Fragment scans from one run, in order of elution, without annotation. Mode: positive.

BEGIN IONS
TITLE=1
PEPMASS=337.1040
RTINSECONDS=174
133.060 7
145.048 10
220.890 6
261.101 7
293.207 7
319.119 9
320.277 8
328.043 13
335.172 5
337.103 100
END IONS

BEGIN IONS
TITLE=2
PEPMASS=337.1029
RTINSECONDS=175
176.915 3
223.094 5
263.083 9
303.037 7
303.186 8
308.151 8
327.091 7
335.008 7
335.187 5
337.105 100
END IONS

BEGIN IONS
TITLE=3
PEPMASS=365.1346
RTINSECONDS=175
115.112 20
161.098 13
177.021 12
282.861 16
305.173 14
307.121 14
329.003 15
337.067 16
347.219 19
365.134 100
END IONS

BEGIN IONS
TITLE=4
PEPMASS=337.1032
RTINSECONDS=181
89.055 7
116.022 3
151.085 4
155.002 8
169.124 9
208.145 7
267.163 7
334.881 4
335.184 5
337.104 100
END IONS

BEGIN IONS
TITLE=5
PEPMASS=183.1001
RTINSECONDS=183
93.065 26
99.041 22
109.028 23
123.085 18
155.052 20
155.111 30
159.966 42
165.091 28
177.974 46
183.098 100
END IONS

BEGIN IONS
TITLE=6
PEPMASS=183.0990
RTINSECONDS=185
102.948 21
141.959 18
153.059 23
155.081 17
159.970 62
160.011 18
164.036 22
165.091 19
177.982 18
183.101 100
END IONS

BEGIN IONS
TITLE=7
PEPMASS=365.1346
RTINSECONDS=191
134.064 13
202.101 12
203.795 10
347.115 14
351.242 12
357.033 13
363.166 12
365.133 100
END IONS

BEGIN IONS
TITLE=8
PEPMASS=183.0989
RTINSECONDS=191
97.966 17
98.970 22
125.989 25
152.107 28
159.972 42
183.099 100
END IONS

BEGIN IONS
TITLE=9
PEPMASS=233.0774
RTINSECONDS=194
163.076 13
168.081 6
170.127 9
175.111 12
191.018 10
197.113 12
208.125 11
233.081 100
END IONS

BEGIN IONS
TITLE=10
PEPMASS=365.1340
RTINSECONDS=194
118.097 30
175.129 27
223.080 37
239.056 26
242.204 18
278.918 24
288.102 26
347.336 23
359.258 35
365.137 100
END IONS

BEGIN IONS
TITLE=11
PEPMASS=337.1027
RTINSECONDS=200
108.018 13
235.127 8
279.153 8
285.067 11
285.184 7
301.037 10
331.145 11
335.191 10
337.105 100
END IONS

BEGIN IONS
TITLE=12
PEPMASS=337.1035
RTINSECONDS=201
202.107 6
247.153 10
257.033 13
273.947 11
306.221 8
313.090 7
335.140 8
335.187 11
335.282 7
337.105 100
END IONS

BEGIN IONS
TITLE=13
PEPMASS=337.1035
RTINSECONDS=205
175.137 11
201.960 9
247.989 7
277.193 9
318.782 8
319.283 9
335.065 8
335.178 11
337.104 100
END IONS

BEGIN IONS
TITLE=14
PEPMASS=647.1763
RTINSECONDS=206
253.074 9
333.062 80
334.066 46
335.062 27
336.063 15
337.104 100
338.109 17
374.094 12
391.084 12
446.042 10
END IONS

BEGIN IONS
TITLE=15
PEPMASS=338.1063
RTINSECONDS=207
153.020 31
183.095 28
199.094 47
285.023 36
301.016 31
319.294 20
320.223 42
321.147 30
336.074 19
338.109 100
END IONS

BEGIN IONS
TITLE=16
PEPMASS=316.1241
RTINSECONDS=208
105.033 13
140.145 14
149.006 8
149.059 100
150.063 28
264.134 13
271.057 10
297.224 16
309.005 10
314.215 9
END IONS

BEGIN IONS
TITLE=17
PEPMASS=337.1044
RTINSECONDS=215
150.137 5
191.021 5
223.089 9
261.098 6
267.053 10
286.067 8
299.037 8
319.070 6
335.140 5
337.104 100
END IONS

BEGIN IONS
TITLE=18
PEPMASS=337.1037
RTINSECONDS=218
215.022 9
223.743 3
223.854 3
245.044 10
307.139 6
320.142 7
321.101 6
335.239 5
335.319 3
337.106 100
END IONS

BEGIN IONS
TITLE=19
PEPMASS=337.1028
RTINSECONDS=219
165.053 11
176.026 11
223.124 2
263.120 10
285.064 6
319.170 6
319.206 9
333.222 5
335.228 8
337.107 100
END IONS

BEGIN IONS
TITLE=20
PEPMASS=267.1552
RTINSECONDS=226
113.059 18
151.112 18
213.128 12
220.029 15
221.150 22
249.142 29
250.152 23
251.031 19
265.100 18
267.156 100
END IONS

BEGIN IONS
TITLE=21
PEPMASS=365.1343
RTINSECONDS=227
183.100 14
187.091 18
229.020 10
237.049 10
279.123 15
303.107 14
312.917 21
314.152 23
345.315 14
365.134 100
END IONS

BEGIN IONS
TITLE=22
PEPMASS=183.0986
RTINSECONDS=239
97.966 18
99.043 21
111.080 19
139.114 20
142.047 20
156.122 21
159.973 20
165.091 21
165.122 18
183.099 100
END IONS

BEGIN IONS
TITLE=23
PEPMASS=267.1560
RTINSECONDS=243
97.063 27
155.106 17
173.092 23
223.130 18
229.023 25
233.082 20
249.145 21
263.070 23
265.135 18
267.154 100
END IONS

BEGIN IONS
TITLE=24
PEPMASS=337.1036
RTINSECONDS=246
85.097 9
179.064 10
212.904 14
235.087 11
235.118 9
279.139 5
333.723 4
335.176 5
335.220 6
337.102 100
END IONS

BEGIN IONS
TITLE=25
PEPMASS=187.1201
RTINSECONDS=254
93.040 12
125.092 8
153.118 12
168.925 14
171.088 9
187.120 100
END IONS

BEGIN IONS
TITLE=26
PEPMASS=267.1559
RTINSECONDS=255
121.063 24
193.151 22
207.034 25
219.215 25
246.127 15
249.147 26
251.123 11
265.178 26
267.153 100
END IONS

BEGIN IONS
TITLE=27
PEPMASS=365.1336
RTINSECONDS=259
253.063 17
262.147 23
298.117 24
305.176 28
324.912 23
349.162 15
350.857 20
363.207 17
365.130 100
END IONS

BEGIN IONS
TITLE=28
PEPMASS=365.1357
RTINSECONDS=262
157.122 19
177.051 17
184.134 7
231.205 17
233.089 17
327.111 7
330.990 27
345.220 26
363.160 25
365.140 100
END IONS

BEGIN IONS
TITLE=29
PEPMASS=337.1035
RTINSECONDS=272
213.105 13
237.104 9
245.831 8
249.139 7
275.740 5
317.092 4
337.106 100
END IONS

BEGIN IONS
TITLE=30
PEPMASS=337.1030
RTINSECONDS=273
161.058 8
220.985 10
249.042 5
271.130 7
317.082 5
322.056 7
334.973 7
337.107 100
END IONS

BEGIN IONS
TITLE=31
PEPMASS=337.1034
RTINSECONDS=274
123.098 10
173.048 8
207.026 8
313.006 3
319.287 7
321.212 6
334.087 3
335.151 5
337.103 100
END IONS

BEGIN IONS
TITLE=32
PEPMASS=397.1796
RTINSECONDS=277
139.044 12
180.980 14
223.124 14
251.132 14
296.967 9
337.112 6
381.052 14
391.163 8
395.246 11
397.182 100
END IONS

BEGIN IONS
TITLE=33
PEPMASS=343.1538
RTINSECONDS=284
106.042 32
125.095 17
138.092 25
163.076 100
287.115 30
309.058 17
311.222 18
325.261 20
334.069 29
341.253 31
END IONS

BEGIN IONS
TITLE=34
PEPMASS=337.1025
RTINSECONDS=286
110.906 8
155.993 8
260.041 7
260.115 10
297.077 7
298.249 9
320.299 7
335.184 13
335.232 13
337.103 100
END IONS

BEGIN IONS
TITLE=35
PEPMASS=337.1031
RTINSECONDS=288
177.114 15
217.074 10
260.121 9
264.795 11
276.888 14
303.142 8
305.901 8
317.017 13
335.202 13
337.105 100
END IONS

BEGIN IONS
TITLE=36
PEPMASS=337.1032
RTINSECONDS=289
181.071 3
277.136 13
334.753 3
335.183 5
335.227 4
337.103 100
END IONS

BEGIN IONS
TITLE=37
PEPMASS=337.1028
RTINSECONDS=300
123.114 8
124.111 13
136.051 32
173.150 8
183.100 8
242.141 12
256.820 9
273.064 8
279.160 9
337.103 100
END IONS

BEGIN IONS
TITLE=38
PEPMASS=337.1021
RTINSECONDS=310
187.042 2
293.040 9
317.163 8
320.178 9
337.106 100
END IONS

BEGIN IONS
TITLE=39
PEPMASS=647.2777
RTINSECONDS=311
259.065 10
278.073 12
336.820 9
337.100 24
365.158 12
437.193 100
438.153 10
438.198 39
444.085 10
508.157 13
END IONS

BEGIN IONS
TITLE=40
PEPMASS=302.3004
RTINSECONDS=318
192.106 59
207.094 56
218.048 75
249.179 56
251.078 62
267.052 47
269.181 100
283.019 72
285.295 66
290.115 56
END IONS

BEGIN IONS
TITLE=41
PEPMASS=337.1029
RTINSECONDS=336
134.101 7
156.097 8
163.157 12
233.064 9
242.926 8
247.087 4
337.104 100
END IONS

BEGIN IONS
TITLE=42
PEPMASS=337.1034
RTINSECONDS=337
221.162 3
277.190 8
285.154 11
294.997 9
316.082 8
324.367 10
335.016 10
335.180 9
337.104 100
END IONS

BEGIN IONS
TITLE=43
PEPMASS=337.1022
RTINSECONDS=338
113.967 9
202.971 10
205.008 9
277.144 7
297.039 9
315.183 9
320.980 5
335.155 5
335.220 7
337.104 100
END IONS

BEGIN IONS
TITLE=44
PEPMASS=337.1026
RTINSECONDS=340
79.908 9
80.941 8
123.041 11
181.093 13
268.121 8
277.110 6
308.897 9
319.276 7
335.191 8
337.103 100
END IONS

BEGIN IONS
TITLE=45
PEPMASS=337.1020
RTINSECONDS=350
101.061 8
102.863 4
233.152 8
298.173 8
306.340 7
334.987 4
337.105 100
END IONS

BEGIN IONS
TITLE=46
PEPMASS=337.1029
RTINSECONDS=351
97.067 11
133.065 7
236.120 5
239.119 9
282.259 10
316.131 7
319.184 7
335.187 12
337.103 100
END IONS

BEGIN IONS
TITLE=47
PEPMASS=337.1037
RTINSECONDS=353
189.050 6
285.179 10
301.038 8
319.278 5
335.204 9
337.105 100
END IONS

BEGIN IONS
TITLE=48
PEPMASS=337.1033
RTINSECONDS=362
120.074 6
121.069 10
153.052 8
197.048 12
207.103 10
251.009 6
252.131 8
277.172 8
335.186 8
337.105 100
END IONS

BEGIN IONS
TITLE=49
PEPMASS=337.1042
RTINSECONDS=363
101.059 7
143.076 3
233.076 9
280.112 9
281.099 9
291.192 6
317.184 13
335.183 7
335.222 8
337.104 100
END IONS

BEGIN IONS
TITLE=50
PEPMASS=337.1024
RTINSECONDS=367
115.095 9
122.992 8
153.030 7
267.235 9
271.993 9
293.221 10
303.867 9
324.812 9
334.972 9
337.105 100
END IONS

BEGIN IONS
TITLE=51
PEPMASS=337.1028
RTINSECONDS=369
135.083 10
176.058 8
204.928 10
209.083 10
211.147 4
277.157 8
297.105 10
335.202 3
337.105 100
END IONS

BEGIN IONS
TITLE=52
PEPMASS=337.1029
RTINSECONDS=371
235.253 7
246.075 7
266.904 7
300.182 10
319.292 9
319.940 7
320.785 7
334.817 7
335.200 9
337.107 100
END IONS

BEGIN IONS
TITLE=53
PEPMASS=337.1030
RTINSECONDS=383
186.898 8
192.852 10
277.187 10
296.209 10
297.046 11
317.210 10
318.139 8
319.258 8
319.283 12
337.106 100
END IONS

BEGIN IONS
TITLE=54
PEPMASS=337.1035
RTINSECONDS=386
209.198 9
226.958 9
232.961 6
239.129 8
318.946 10
319.032 10
332.815 8
335.221 8
337.106 100
END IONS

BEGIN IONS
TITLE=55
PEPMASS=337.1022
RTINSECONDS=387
101.063 11
201.013 13
240.122 13
278.974 10
280.814 11
297.153 16
301.142 12
319.228 11
335.258 10
337.105 100
END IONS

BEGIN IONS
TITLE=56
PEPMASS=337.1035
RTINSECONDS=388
155.103 10
157.104 9
179.064 8
185.197 9
225.038 8
279.120 12
318.910 7
321.243 11
335.082 7
337.105 100
END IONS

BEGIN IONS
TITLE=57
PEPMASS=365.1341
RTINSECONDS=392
115.110 24
215.913 20
301.120 18
321.230 17
336.202 29
343.224 22
347.175 19
365.138 100
END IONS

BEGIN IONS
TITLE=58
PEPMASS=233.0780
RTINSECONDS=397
105.068 29
120.066 21
175.016 24
191.958 23
215.016 16
215.209 25
233.077 100
END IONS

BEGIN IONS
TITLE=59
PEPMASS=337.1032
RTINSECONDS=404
117.090 15
192.018 10
209.893 8
231.050 9
294.973 11
301.207 7
317.979 9
319.280 4
335.166 10
337.104 100
END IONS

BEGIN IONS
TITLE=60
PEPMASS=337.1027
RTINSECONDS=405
148.946 7
207.032 6
218.011 4
233.165 5
280.783 2
316.798 5
319.871 4
337.105 100
END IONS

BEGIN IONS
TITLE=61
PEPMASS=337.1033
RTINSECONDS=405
252.837 7
282.812 6
333.738 3
335.173 12
337.105 100
END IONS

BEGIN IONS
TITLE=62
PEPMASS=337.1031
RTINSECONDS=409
111.054 12
167.059 6
189.131 7
273.182 6
286.102 5
293.111 11
301.130 7
334.392 5
335.172 7
337.102 100
END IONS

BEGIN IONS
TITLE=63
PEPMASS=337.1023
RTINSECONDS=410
151.060 14
155.019 11
165.060 12
170.995 10
172.946 10
295.062 9
333.349 4
335.198 13
337.106 100
END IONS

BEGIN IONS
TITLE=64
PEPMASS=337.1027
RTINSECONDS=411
105.031 12
115.104 9
223.107 6
261.025 7
267.050 7
303.111 11
313.056 7
318.133 7
321.305 8
337.105 100
END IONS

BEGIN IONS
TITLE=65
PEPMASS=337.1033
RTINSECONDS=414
123.045 5
193.049 3
230.950 4
235.048 5
266.958 2
335.228 4
335.414 5
337.104 100
END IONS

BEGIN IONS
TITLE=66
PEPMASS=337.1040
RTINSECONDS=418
228.255 13
303.159 7
335.214 7
335.260 4
337.103 100
END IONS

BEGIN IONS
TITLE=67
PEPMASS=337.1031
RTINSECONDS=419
181.077 10
225.092 8
239.166 7
279.146 8
283.197 11
292.260 12
296.991 8
335.178 9
335.215 9
337.106 100
END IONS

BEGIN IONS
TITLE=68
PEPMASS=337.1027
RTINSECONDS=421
80.946 11
140.974 15
203.051 11
307.149 8
335.179 11
335.200 13
337.105 100
END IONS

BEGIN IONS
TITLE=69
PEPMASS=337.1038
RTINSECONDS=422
164.087 6
200.852 8
215.019 13
275.197 11
335.204 10
337.103 100
END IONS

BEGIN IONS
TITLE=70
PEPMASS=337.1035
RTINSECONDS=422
218.861 9
230.998 9
275.882 10
279.146 8
293.831 7
335.224 10
337.103 100
END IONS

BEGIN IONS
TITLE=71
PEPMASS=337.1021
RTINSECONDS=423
193.985 4
228.993 6
301.096 4
319.166 12
335.410 9
337.106 100
END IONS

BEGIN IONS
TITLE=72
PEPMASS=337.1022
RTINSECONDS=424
125.024 13
180.068 16
219.870 15
277.144 23
283.050 19
299.085 10
330.201 16
335.221 10
337.107 100
END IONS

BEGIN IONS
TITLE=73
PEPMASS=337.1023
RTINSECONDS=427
130.892 3
225.021 11
273.220 17
278.226 9
279.117 8
301.066 3
302.799 9
311.128 6
335.181 12
337.107 100
END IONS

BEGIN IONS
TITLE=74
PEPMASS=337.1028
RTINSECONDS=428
217.083 16
223.965 12
225.090 9
275.979 17
277.081 7
292.830 8
303.861 7
328.950 7
335.127 7
337.105 100
END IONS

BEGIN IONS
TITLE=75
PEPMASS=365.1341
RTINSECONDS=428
182.052 39
212.861 64
215.107 93
263.085 68
279.151 100
291.788 82
322.821 93
326.935 50
361.227 57
363.187 50
END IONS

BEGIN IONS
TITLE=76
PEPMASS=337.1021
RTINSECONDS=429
137.093 100
227.898 68
251.023 65
291.261 58
335.222 52
END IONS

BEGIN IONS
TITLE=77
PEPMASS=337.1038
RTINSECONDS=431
199.100 13
214.928 9
226.876 10
301.085 6
317.276 12
331.069 5
335.175 10
335.242 10
337.104 100
END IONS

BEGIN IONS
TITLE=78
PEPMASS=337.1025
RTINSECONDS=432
157.914 10
177.867 4
291.157 7
332.992 7
335.183 10
337.105 100
END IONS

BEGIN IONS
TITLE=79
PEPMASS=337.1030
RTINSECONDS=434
95.113 7
125.097 7
186.117 2
226.085 9
313.019 12
335.293 5
337.102 100
END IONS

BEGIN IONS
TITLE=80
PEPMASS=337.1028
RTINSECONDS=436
179.182 8
181.074 7
290.085 9
314.918 5
321.108 2
325.890 9
335.213 8
337.107 100
END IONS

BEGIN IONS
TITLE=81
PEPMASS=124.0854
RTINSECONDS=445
123.052 23
123.092 22
124.036 13
124.086 100
END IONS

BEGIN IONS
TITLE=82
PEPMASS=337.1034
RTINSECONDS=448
162.883 5
223.158 10
279.151 8
319.249 12
319.285 7
335.185 11
337.105 100
END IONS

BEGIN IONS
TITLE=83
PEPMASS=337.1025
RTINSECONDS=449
199.027 7
200.220 6
295.024 9
334.109 4
335.224 11
335.312 4
337.106 100
END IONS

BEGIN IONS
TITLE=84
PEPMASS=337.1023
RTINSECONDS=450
232.090 6
257.056 8
276.879 10
281.214 9
308.904 7
313.048 9
319.968 11
331.712 4
335.133 8
337.103 100
END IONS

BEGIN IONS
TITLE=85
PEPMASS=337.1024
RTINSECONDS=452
172.077 6
294.880 7
295.801 7
299.277 8
320.962 7
333.818 4
335.180 7
337.104 100
END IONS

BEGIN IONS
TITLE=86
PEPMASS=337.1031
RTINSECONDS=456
121.100 16
218.873 8
276.239 7
335.189 12
335.253 10
337.105 100
END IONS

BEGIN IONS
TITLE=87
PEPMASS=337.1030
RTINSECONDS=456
334.415 8
337.105 100
END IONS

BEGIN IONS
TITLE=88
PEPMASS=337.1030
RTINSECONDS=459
192.897 8
254.871 5
302.110 7
335.152 10
335.262 12
337.105 100
END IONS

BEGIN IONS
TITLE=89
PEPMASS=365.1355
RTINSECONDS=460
137.137 22
231.053 19
233.077 21
263.204 23
334.736 5
345.800 12
346.964 17
347.187 23
363.201 13
365.132 100
END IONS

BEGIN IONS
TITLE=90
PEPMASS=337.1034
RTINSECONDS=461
267.076 6
276.869 10
320.263 11
335.148 8
337.106 100
END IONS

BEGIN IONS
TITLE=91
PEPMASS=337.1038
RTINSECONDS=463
229.001 5
265.206 10
335.194 8
335.240 10
337.104 100
END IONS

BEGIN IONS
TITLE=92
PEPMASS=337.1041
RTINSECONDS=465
113.125 6
222.120 7
244.755 2
335.181 7
337.103 100
END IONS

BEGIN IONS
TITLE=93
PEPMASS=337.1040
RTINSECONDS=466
256.274 14
265.850 11
275.981 7
302.802 12
320.823 15
335.184 11
337.107 100
END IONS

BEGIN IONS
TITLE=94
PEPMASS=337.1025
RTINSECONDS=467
144.005 9
335.186 6
337.104 100
END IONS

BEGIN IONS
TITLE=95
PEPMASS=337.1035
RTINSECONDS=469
218.876 9
223.133 10
236.831 15
303.152 7
318.103 8
321.198 9
333.233 5
335.195 10
337.105 100
END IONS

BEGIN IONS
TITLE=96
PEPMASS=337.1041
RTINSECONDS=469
172.088 10
190.902 9
203.068 10
242.848 8
245.899 7
280.129 10
310.916 15
320.288 10
335.221 10
337.105 100
END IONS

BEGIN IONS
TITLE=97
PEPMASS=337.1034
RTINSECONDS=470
335.166 4
335.210 7
335.323 8
337.103 100
END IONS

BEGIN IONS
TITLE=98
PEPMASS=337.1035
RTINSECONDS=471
99.043 9
295.894 11
337.107 100
END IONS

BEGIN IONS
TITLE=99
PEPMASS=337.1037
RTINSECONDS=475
87.052 10
182.097 8
335.191 5
335.224 5
337.106 100
END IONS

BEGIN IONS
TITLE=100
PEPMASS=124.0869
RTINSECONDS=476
108.889 29
124.087 100
END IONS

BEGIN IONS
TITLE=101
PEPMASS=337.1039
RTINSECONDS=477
277.140 13
277.173 13
297.963 8
300.881 10
301.206 7
335.180 6
337.103 100
END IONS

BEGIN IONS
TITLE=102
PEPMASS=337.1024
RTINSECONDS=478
96.082 10
225.116 4
274.072 6
289.993 7
296.287 3
315.975 6
316.861 7
337.102 100
END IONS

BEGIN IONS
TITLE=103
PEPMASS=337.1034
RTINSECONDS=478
129.089 8
217.928 7
258.863 6
267.114 5
298.303 9
305.173 9
335.180 27
337.105 100
END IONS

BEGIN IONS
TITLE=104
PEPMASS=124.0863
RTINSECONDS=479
117.233 18
124.087 100
END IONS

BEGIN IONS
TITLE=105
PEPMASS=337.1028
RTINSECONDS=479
194.132 3
254.969 6
319.123 18
319.202 8
333.109 7
334.684 4
335.118 5
335.187 22
335.220 9
337.105 100
END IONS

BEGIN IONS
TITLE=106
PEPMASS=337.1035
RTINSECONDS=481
201.021 10
298.300 11
337.104 100
END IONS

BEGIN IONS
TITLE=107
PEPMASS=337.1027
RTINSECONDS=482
214.004 6
224.024 5
335.224 7
337.107 100
END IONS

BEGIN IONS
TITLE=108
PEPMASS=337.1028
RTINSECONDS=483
173.043 11
230.974 10
301.055 10
335.213 11
337.106 100
END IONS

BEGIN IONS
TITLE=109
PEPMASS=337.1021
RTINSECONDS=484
200.858 12
210.895 13
267.890 10
319.206 10
335.221 6
335.257 8
337.106 100
END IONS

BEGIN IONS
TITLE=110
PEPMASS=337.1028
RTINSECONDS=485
193.891 8
225.140 6
234.120 6
292.063 10
302.258 6
320.231 7
332.924 9
334.834 4
337.104 100
END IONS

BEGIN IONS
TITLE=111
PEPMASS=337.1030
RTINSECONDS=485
136.992 8
277.212 6
288.861 10
289.146 7
295.903 7
335.174 14
335.252 10
337.103 100
END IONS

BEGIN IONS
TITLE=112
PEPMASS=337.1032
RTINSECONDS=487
179.150 6
201.951 9
237.003 7
253.994 6
259.232 8
277.210 9
319.287 8
330.932 12
335.078 5
337.107 100
END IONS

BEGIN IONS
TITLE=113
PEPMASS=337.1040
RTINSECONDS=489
203.031 9
217.118 5
251.916 7
335.184 5
335.220 11
337.103 100
END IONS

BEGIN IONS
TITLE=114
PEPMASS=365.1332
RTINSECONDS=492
322.102 8
329.268 3
363.181 10
363.209 10
363.240 9
365.137 100
END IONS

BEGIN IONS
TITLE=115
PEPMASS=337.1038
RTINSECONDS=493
225.096 11
228.966 6
231.023 8
233.911 6
298.318 10
327.132 7
335.192 4
335.221 11
335.287 4
337.106 100
END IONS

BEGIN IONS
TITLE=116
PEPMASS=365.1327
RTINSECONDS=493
165.165 11
243.094 19
308.058 11
329.116 12
346.049 10
363.208 12
365.135 100
END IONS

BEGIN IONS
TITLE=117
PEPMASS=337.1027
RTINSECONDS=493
185.146 9
256.016 6
257.174 10
298.310 10
335.180 4
335.218 7
335.276 7
337.103 100
END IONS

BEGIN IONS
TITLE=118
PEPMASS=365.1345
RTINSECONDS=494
127.090 20
151.102 19
227.861 26
231.198 17
341.967 5
365.136 100
END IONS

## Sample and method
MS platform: maXis
Study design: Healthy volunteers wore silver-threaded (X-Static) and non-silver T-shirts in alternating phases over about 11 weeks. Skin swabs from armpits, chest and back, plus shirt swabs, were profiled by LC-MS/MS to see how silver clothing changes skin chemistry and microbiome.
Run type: blank
Method: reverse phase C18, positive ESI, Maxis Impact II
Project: Lululemon clothes study
